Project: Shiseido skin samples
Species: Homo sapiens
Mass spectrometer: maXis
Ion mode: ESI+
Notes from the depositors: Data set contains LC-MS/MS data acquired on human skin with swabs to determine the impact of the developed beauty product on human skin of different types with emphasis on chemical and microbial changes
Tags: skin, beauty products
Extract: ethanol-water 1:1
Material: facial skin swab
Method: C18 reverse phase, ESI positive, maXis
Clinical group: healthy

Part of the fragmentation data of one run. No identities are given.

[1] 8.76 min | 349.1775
large (over 20%) at m/z 333.293.

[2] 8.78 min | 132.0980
large (over 20%) at m/z 86.098 132.101.
medium (5 to 20%) at m/z 114.948 115.964 117.957.
small (up to 5%) at m/z 116.968.

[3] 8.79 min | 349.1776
large (over 20%) at m/z 349.177.
medium (5 to 20%) at m/z 179.030 180.064 181.079 214.095 347.178 347.202.

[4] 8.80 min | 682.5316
large (over 20%) at m/z 682.540.
medium (5 to 20%) at m/z 97.100 99.083 133.088 149.174 161.130 163.155 190.900 229.165 229.202 239.068 243.966 299.119 327.168 334.282 350.260 361.303 368.256 390.770 418.331 425.721 458.728 546.642 625.703 679.813 680.476 680.510 680.884.

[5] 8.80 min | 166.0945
large (over 20%) at m/z 124.089 138.068.

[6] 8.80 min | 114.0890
large (over 20%) at m/z 114.092.
medium (5 to 20%) at m/z 97.082.
small (up to 5%) at m/z 76.072.

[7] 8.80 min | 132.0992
large (over 20%) at m/z 86.098 88.945 112.019 115.964 125.955.

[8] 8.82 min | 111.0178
large (over 20%) at m/z 94.083 98.003 98.962 109.019.
medium (5 to 20%) at m/z 101.050.

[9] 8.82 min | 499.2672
large (over 20%) at m/z 80.951 190.096 226.948 228.893 284.820 285.134 285.350 302.796 302.838 323.995 333.187 335.104 340.783 356.147 384.021 413.259 430.205 452.719 479.324 496.395.
medium (5 to 20%) at m/z 303.172.

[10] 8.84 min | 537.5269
large (over 20%) at m/z 281.296 282.278 299.303.
medium (5 to 20%) at m/z 253.038 283.279 300.307 369.126 477.293 534.460.
small (up to 5%) at m/z 184.886 207.035 284.263 301.306 490.776.

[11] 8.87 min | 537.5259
large (over 20%) at m/z 282.277 283.280.
medium (5 to 20%) at m/z 281.295 299.301 535.450.
small (up to 5%) at m/z 284.279 300.311.

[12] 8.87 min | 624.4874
large (over 20%) at m/z 104.069 150.133 158.081 159.122 161.132 190.895 225.251 228.081 248.201 274.929 283.268 290.825 308.220 309.227 328.264 330.338 331.841 371.113 371.226 376.282 402.333 404.337 477.458 536.218 543.392 559.520 622.028 622.563.

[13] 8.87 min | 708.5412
large (over 20%) at m/z 115.073 117.088 159.133 175.139 185.151 196.136 206.868 255.233 281.246 292.228 308.225 309.280 334.262 350.267 351.284 362.265 374.786 394.278 406.282 409.278 460.353 551.349 574.610 619.491 622.727 665.553 693.346 706.137.

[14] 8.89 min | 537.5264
large (over 20%) at m/z 281.294 282.278 299.305.
medium (5 to 20%) at m/z 283.280 300.308 534.445 535.449.
small (up to 5%) at m/z 284.287 308.218 312.291.

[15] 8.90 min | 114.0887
large (over 20%) at m/z 84.085 87.056.

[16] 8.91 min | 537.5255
large (over 20%) at m/z 282.277.
medium (5 to 20%) at m/z 281.292 283.280 299.303.

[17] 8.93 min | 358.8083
large (over 20%) at m/z 104.070 190.895 208.916 251.040 257.103 340.045 341.206 357.250.
medium (5 to 20%) at m/z 180.087 269.813 357.223.

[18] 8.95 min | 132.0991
large (over 20%) at m/z 86.095 99.510 108.516 109.514 118.024 132.099.
medium (5 to 20%) at m/z 100.509.
small (up to 5%) at m/z 86.498.

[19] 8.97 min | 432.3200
large (over 20%) at m/z 124.114 278.215 308.219 321.252 322.253.
medium (5 to 20%) at m/z 113.056 131.084 135.115 162.094 164.107 187.144 205.177 222.189 226.950 234.180 278.164 278.191 315.188 316.228 328.226 334.273 335.278 375.266.
small (up to 5%) at m/z 146.044 217.152 306.371.

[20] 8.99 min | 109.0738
large (over 20%) at m/z 108.081 109.074 109.099.

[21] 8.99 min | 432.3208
large (over 20%) at m/z 190.903 308.224 308.719 321.241.
medium (5 to 20%) at m/z 158.968 160.124 193.195 230.184 234.180 279.217 294.928 316.985 364.233 389.864 412.250 430.364.
small (up to 5%) at m/z 154.084.

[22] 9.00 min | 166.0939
large (over 20%) at m/z 106.067 120.077 121.070 124.089 148.084 166.097.
medium (5 to 20%) at m/z 125.104.

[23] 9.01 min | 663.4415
large (over 20%) at m/z 327.078 439.201 495.266 551.324 607.384 608.391 663.445.
medium (5 to 20%) at m/z 162.910 166.119 173.134 283.276 311.314 328.091 381.352 383.132 402.321 429.780 440.205 441.211 496.260 506.254 526.323 552.333 583.682 608.443 617.586 628.961 648.538.

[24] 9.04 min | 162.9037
large (over 20%) at m/z 122.096.

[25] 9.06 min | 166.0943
large (over 20%) at m/z 121.956 124.085 125.081 126.055 126.091.

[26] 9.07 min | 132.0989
large (over 20%) at m/z 86.095 90.980 111.022 117.976 118.966 132.101.
medium (5 to 20%) at m/z 109.013.

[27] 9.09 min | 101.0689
large (over 20%) at m/z 101.069.
medium (5 to 20%) at m/z 100.506 101.099.

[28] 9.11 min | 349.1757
large (over 20%) at m/z 349.181.
medium (5 to 20%) at m/z 99.082 183.062 206.163 284.821 285.817 294.839 347.166 347.183 347.288.

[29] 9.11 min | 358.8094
large (over 20%) at m/z 190.902.
medium (5 to 20%) at m/z 300.201 313.193 357.189 357.259.
small (up to 5%) at m/z 191.025.

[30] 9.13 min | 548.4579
large (over 20%) at m/z 123.117 125.133 133.085 161.131 194.968 195.073 252.267 252.963 271.111 277.843 284.297 284.815 303.168 308.223 326.304 343.760 380.960 381.349 417.213 447.803 462.753 546.407.
medium (5 to 20%) at m/z 329.266.

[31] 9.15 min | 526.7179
large (over 20%) at m/z 117.088 190.899 208.915 431.364.
medium (5 to 20%) at m/z 192.078 192.905 209.907 226.955 233.971 262.826 263.866 265.262 269.173 275.074 311.283 320.827 325.315 326.895 347.271 360.849 381.341 409.198 505.463.

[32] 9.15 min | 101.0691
large (over 20%) at m/z 101.071.
medium (5 to 20%) at m/z 101.092.

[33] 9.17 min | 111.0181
large (over 20%) at m/z 88.004 106.013 108.142.

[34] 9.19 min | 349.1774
large (over 20%) at m/z 101.072 140.898 216.926 272.984 302.213.
medium (5 to 20%) at m/z 162.047 251.185.

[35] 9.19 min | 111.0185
large (over 20%) at m/z 110.071 111.023 111.067 111.090.

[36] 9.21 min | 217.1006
large (over 20%) at m/z 217.103.
medium (5 to 20%) at m/z 80.965 176.970 177.111.

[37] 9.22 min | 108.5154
large (over 20%) at m/z 108.090 108.516.

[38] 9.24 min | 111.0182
large (over 20%) at m/z 88.003 98.006 100.013.

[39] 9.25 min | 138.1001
large (over 20%) at m/z 118.961 138.101.

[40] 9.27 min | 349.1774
large (over 20%) at m/z 267.152 349.177.
medium (5 to 20%) at m/z 283.015 289.138 300.986 347.195.

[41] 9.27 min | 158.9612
large (over 20%) at m/z 90.976 95.085.

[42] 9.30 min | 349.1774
large (over 20%) at m/z 349.181.
medium (5 to 20%) at m/z 176.963 178.882 188.091 208.912 213.112 252.058 290.876 308.157 347.186.
small (up to 5%) at m/z 227.209.

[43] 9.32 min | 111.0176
large (over 20%) at m/z 88.004 97.006.

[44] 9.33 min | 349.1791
large (over 20%) at m/z 349.182.
medium (5 to 20%) at m/z 198.880 347.332.

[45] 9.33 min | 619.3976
large (over 20%) at m/z 383.363 384.372 616.938 617.451.
medium (5 to 20%) at m/z 133.086 160.117 164.925 207.209 243.203 244.137 257.220 259.075 291.817 301.267 331.145 371.043 385.371 448.835 449.094 450.973 452.719 479.333 496.320 551.299 558.759 587.385 615.716 617.560.

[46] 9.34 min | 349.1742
large (over 20%) at m/z 206.885 251.977 309.194 347.191.

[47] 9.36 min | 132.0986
large (over 20%) at m/z 86.096 87.100 100.019 106.017 132.100.
medium (5 to 20%) at m/z 111.016 121.024.
small (up to 5%) at m/z 115.101.

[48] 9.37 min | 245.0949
large (over 20%) at m/z 245.098.
medium (5 to 20%) at m/z 95.089 124.085 161.078 204.092.
small (up to 5%) at m/z 107.964.

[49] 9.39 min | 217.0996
large (over 20%) at m/z 217.103.
medium (5 to 20%) at m/z 80.948 159.095 177.118 177.992 192.969.

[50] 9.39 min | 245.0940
large (over 20%) at m/z 175.956 245.096.
medium (5 to 20%) at m/z 80.954 107.964 120.085 124.088 158.993 190.989 204.132 204.989.

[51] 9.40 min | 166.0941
large (over 20%) at m/z 124.085 166.097.
medium (5 to 20%) at m/z 105.937 125.068 125.085 148.086.
small (up to 5%) at m/z 106.928.
